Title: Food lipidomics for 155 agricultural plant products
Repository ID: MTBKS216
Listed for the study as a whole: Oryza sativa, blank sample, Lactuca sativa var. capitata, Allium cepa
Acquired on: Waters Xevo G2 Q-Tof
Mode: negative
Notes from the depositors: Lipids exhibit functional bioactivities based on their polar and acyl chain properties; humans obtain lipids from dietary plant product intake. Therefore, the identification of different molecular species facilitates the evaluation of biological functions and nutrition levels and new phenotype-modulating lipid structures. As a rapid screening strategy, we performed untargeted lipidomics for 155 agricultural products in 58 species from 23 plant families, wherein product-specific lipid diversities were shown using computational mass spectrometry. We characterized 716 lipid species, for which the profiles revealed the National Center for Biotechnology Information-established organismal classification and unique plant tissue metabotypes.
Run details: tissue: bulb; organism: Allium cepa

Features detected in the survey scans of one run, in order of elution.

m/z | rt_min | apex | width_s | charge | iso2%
672.4559 | 6.05 | 1.9e2 | 5 | - | -
517.4643 | 6.05 | 3.0e2 | 3 | - | -
571.4781 | 6.05 | 2.7e2 | 5 | - | -
485.2880 | 6.05 | 2.6e2 | 3 | - | -
856.5969 | 6.06 | 2.7e2 | 2 | - | -
221.8412 | 6.06 | 2.7e2 | 5 | - | -
572.4750 | 6.06 | 2.0e2 | 4 | - | -
195.8099 | 6.08 | 6.7e2 | 6 | - | -
643.5076 | 6.08 | 6.1e2 | 2 | - | -
858.6092 | 6.08 | 5.9e2 | 4 | 1 | -
699.4845 | 6.08 | 2.6e2 | 2 | - | -
720.4613 | 6.08 | 2.4e2 | 3 | - | -
595.4596 | 6.08 | 2.4e2 | 3 | - | -
255.8225 | 6.08 | 1.9e2 | 4 | - | -
221.8384 | 6.08 | 3.6e2 | 2 | - | -
672.4696 | 6.08 | 3.6e2 | 1 | - | -
767.4135 | 6.08 | 3.2e2 | 2 | - | -
106.0421 | 6.08 | 2.0e2 | 3 | - | -
1075.7660 | 6.09 | 5.1e2 | 2 | - | -
696.4603 | 6.09 | 3.1e2 | 3 | - | -
142.8773 | 6.09 | 4.2e2 | 4 | - | -
322.7119 | 6.09 | 3.7e2 | 5 | - | -
720.4481 | 6.09 | 2.7e2 | 3 | - | -
1065.7064 | 6.09 | 2.1e2 | 3 | - | -
182.8376 | 6.09 | 3.2e2 | 1 | - | -
320.7206 | 6.09 | 2.9e2 | 3 | - | -
816.6212 | 6.09 | 2.6e2 | 1 | - | -
1102.7352 | 6.10 | 4.2e2 | 4 | - | -
199.8039 | 6.10 | 3.6e2 | 2 | - | -
1104.7299 | 6.10 | 2.8e2 | 3 | - | -
828.6386 | 6.10 | 6.7e2 | 2 | - | -
696.4744 | 6.10 | 4.1e2 | 2 | - | -
705.6086 | 6.10 | 2.8e2 | 3 | - | -
159.9772 | 6.10 | 2.7e2 | 2 | - | -
101.9326 | 6.10 | 2.6e2 | 4 | - | -
485.2800 | 6.10 | 2.4e2 | 2 | - | -
844.6106 | 6.11 | 5.0e2 | 4 | - | -
750.6720 | 6.11 | 3.4e2 | 3 | 1 | -
1009.7466 | 6.11 | 2.1e2 | 2 | - | -
843.5826 | 6.11 | 2.0e2 | 3 | - | -
